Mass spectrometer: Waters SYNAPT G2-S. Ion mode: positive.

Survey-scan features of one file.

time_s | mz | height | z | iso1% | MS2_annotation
390 | 529.261 | 2.6e4 | 1 | 30 |
390 | 439.193 | 2.5e4 | 1 | 26 |
390 | 430.294 | 1.8e4 | 1 | 28 |
390 | 153.128 | 1.5e4 | - | - |
390 | 355.136 | 1.4e4 | - | - |
390 | 135.117 | 9.8e3 | - | - |
390 | 337.252 | 9.5e3 | - | - |
390 | 437.178 | 9.0e3 | - | - |
390 | 227.180 | 5.5e3 | - | - |
390 | 137.060 | 5.4e3 | - | - |
395 | 354.101 | 1.3e5 | - | - | C16H20NO6S+
395 | 274.144 | 7.3e4 | - | - |
395 | 451.193 | 4.9e4 | 1 | 24 |
395 | 296.126 | 4.4e4 | 1 | 16 |
395 | 483.219 | 1.0e4 | - | - |
395 | 279.158 | 7.6e3 | - | - |
395 | 275.163 | 7.0e3 | - | - |
395 | 411.199 | 5.9e3 | - | - |
395 | 235.169 | 4.5e3 | - | - |
395 | 263.163 | 4.3e3 | - | - |
399 | 314.233 | 1.6e6 | 1 | 16 | C17H32NO4+
399 | 342.173 | 7.3e4 | - | - |
399 | 255.159 | 5.9e4 | - | - |
399 | 459.220 | 4.5e4 | - | - |
399 | 476.191 | 3.5e4 | - | - |
399 | 326.233 | 1.5e4 | - | - |
399 | 501.263 | 1.2e4 | - | - |
399 | 391.136 | 1.1e4 | - | - |
399 | 407.204 | 9.8e3 | - | - |
399 | 204.087 | 7.9e3 | - | - |
399 | 277.142 | 7.3e3 | - | - |
399 | 295.152 | 6.4e3 | - | - |
399 | 429.209 | 5.9e3 | - | - |
399 | 498.173 | 5.5e3 | - | - |
399 | 138.056 | 5.3e3 | - | - |
403 | 358.259 | 6.1e4 | - | - |
403 | 321.178 | 1.5e4 | - | - |
403 | 453.209 | 1.4e4 | - | - |
403 | 149.097 | 1.0e4 | - | - |
403 | 299.198 | 8.6e3 | - | - |
403 | 481.204 | 6.4e3 | - | - |
403 | 355.209 | 4.6e3 | - | - |
403 | 380.247 | 4.5e3 | - | - |
403 | 323.146 | 4.4e3 | - | - |
407 | 219.175 | 2.6e4 | - | - |
407 | 591.314 | 2.1e4 | - | - |
407 | 593.329 | 1.4e4 | - | - |
407 | 561.341 | 1.3e4 | - | - |
407 | 518.295 | 1.2e4 | - | - |
407 | 453.173 | 1.1e4 | 1 | 25 |
407 | 319.190 | 9.3e3 | - | - |
407 | 165.092 | 8.8e3 | - | - |
407 | 161.133 | 8.3e3 | - | - |
407 | 179.144 | 7.8e3 | - | - |
407 | 382.260 | 6.0e3 | - | - |
407 | 465.209 | 5.9e3 | - | - |
407 | 137.133 | 5.5e3 | - | - |
407 | 391.209 | 5.3e3 | - | - |
407 | 419.240 | 5.1e3 | - | - |
407 | 353.194 | 4.9e3 | - | - |
407 | 328.155 | 4.5e3 | - | - |
407 | 589.298 | 4.3e3 | - | - |
411 | 441.209 | 1.2e5 | 1 | 20 |
411 | 535.287 | 6.3e4 | - | - |
411 | 648.335 | 5.9e4 | - | - | C32H51NNaO11+
411 | 257.227 | 3.7e4 | - | - |
411 | 607.309 | 3.2e4 | - | - |
411 | 355.263 | 3.2e4 | - | - |
411 | 265.178 | 1.4e4 | - | - |
411 | 373.274 | 1.2e4 | - | - |
411 | 457.177 | 1.1e4 | - | - |
411 | 521.271 | 8.0e3 | - | - |
411 | 323.183 | 8.0e3 | - | - |
411 | 189.164 | 7.3e3 | - | - |
411 | 207.175 | 6.0e3 | - | - |
411 | 531.294 | 4.3e3 | - | - |
416 | 467.152 | 2.3e5 | - | - |
416 | 415.193 | 8.8e4 | - | - |
416 | 553.294 | 7.3e4 | - | - |
416 | 369.152 | 4.7e4 | - | - |
416 | 485.235 | 4.3e4 | 1 | 23 |
416 | 340.248 | 2.5e4 | - | - |
416 | 261.110 | 9.8e3 | - | - |
416 | 651.370 | 7.4e3 | - | - |
416 | 511.251 | 6.7e3 | - | - |
416 | 227.071 | 6.1e3 | - | - |
416 | 533.234 | 6.1e3 | - | - |
416 | 309.204 | 6.0e3 | - | - |
416 | 409.220 | 6.0e3 | - | - |
416 | 233.190 | 5.9e3 | - | - |
416 | 344.189 | 5.8e3 | - | - |
416 | 365.194 | 4.4e3 | - | - |
420 | 437.215 | 5.5e4 | 1 | 20 |
420 | 489.245 | 4.2e4 | - | - |
420 | 255.211 | 3.3e4 | - | - |
420 | 479.224 | 1.7e4 | - | - |
420 | 393.152 | 1.4e4 | - | - |
420 | 251.128 | 1.3e4 | - | - |
420 | 455.225 | 1.1e4 | 1 | 21 |
420 | 329.251 | 8.5e3 | - | - |
420 | 523.250 | 7.6e3 | - | - |
420 | 203.180 | 5.9e3 | - | - |
420 | 563.281 | 5.5e3 | - | - |
420 | 163.149 | 5.2e3 | - | - |
424 | 325.162 | 5.5e3 | - | - |
424 | 353.248 | 5.5e3 | - | - |
428 | 555.309 | 1.1e5 | 1 | 28 |
428 | 414.300 | 1.1e5 | 1 | 25 |
428 | 472.303 | 5.6e4 | - | - |
428 | 380.116 | 2.7e4 | - | - |
428 | 342.264 | 2.4e4 | - | - |
428 | 432.310 | 2.0e4 | - | - |
428 | 322.141 | 1.7e4 | - | - |
428 | 300.159 | 1.6e4 | - | - |
428 | 343.266 | 9.5e3 | - | - |
428 | 519.256 | 6.3e3 | - | - |
428 | 250.178 | 6.0e3 | - | - |
432 | 470.288 | 7.3e5 | - | - |
432 | 355.263 | 7.8e4 | 1 | 26 |
432 | 430.295 | 7.7e4 | - | - |
432 | 373.274 | 2.5e4 | - | - |
432 | 337.253 | 2.1e4 | - | - |
432 | 261.147 | 6.3e3 | - | - |
432 | 512.267 | 6.0e3 | - | - |
436 | 513.267 | 5.2e4 | 1 | 26 |
436 | 357.279 | 1.1e4 | - | - |
436 | 591.313 | 1.1e4 | - | - |
436 | 279.232 | 9.3e3 | - | - |
440 | 557.325 | 7.9e3 | - | - |
440 | 395.167 | 5.4e3 | - | - |
445 | 419.204 | 4.3e3 | 1 | 30 |
448 | 416.316 | 6.4e4 | 1 | 27 |
448 | 237.149 | 1.7e4 | - | - |
448 | 405.225 | 6.1e3 | 1 | 29 |
453 | 463.232 | 8.6e3 | - | - |
453 | 449.251 | 7.9e3 | 1 | 25 |
453 | 493.276 | 7.2e3 | 1 | 25 |
457 | 209.117 | 1.6e4 | - | - |
460 | 615.349 | 8.7e3 | - | - |
473 | 297.218 | 9.2e3 | - | - |
481 | 307.188 | 5.7e3 | 1 | 16 |
481 | 332.331 | 4.9e3 | - | - |
488 | 359.240 | 1.1e4 | - | - |
513 | 365.136 | 8.4e4 | 1 | 20 |
516 | 335.219 | 4.6e3 | - | - |
516 | 269.209 | 4.5e3 | - | - |
521 | 335.126 | 1.9e4 | 1 | 20 |
521 | 361.236 | 6.3e3 | - | - |
521 | 581.338 | 4.8e3 | - | - |
521 | 351.100 | 4.4e3 | - | - |
525 | 301.142 | 6.4e4 | - | - |
525 | 661.396 | 4.8e3 | - | - |
529 | 529.316 | 8.2e3 | - | - |
529 | 570.865 | 6.3e3 | - | - |
538 | 639.407 | 3.1e4 | - | - |
538 | 727.460 | 2.1e4 | - | - |
538 | 283.225 | 1.4e4 | - | - |
538 | 595.381 | 1.0e4 | - | - |
538 | 771.486 | 6.5e3 | - | - |
538 | 327.251 | 6.0e3 | - | - |
538 | 722.503 | 5.7e3 | - | - |
541 | 331.225 | 1.6e4 | - | - |
541 | 551.355 | 8.9e3 | - | - |
541 | 313.214 | 7.8e3 | - | - |
558 | 341.267 | 7.4e4 | 1 | 17 |
558 | 297.240 | 4.9e4 | 1 | 16 |
558 | 385.293 | 4.2e4 | - | - |
558 | 429.318 | 1.9e4 | - | - |
561 | 144.102 | 6.2e3 | 1 | 9 |
570 | 311.256 | 6.5e4 | 1 | 17 |
570 | 355.282 | 1.5e4 | 1 | 19 |
570 | 170.097 | 6.2e3 | - | - |
573 | 337.235 | 2.6e4 | - | - |
573 | 173.079 | 9.9e3 | - | - |
581 | 217.105 | 5.8e3 | - | - |
589 | 325.271 | 8.9e3 | - | - |
594 | 369.297 | 1.0e4 | - | - |
594 | 413.323 | 5.4e3 | - | - |
637 | 393.298 | 2.7e4 | - | - |
637 | 413.266 | 8.9e3 | 1 | 28 |
665 | 441.297 | 4.9e3 | 1 | 30 |
712 | 357.147 | 5.2e3 | 1 | 16 |
733 | 610.183 | 5.9e3 | 1 | 56 |
767 | 467.205 | 4.3e3 | 1 | 23 |
772 | 685.435 | 5.2e3 | 1 | 44 |
791 | 124.088 | 9.5e3 | - | - |
791 | 229.142 | 4.5e3 | - | - |
795 | 783.719 | 1.0e4 | 1 | 51 |
795 | 371.163 | 6.8e3 | 1 | 17 |
795 | 841.724 | 4.9e3 | 1 | 67 |
795 | 230.141 | 4.5e3 | - | - |
800 | 158.964 | 1.7e4 | - | - |
800 | 140.069 | 8.9e3 | - | - |
800 | 118.087 | 8.1e3 | - | - |
800 | 194.118 | 5.7e3 | - | - |
800 | 216.923 | 5.0e3 | - | - |
808 | 101.951 | 4.6e3 | - | - |
820 | 113.964 | 1.7e4 | 1 | 5 |
831 | 137.988 | 9.0e3 | 1 | 10 |
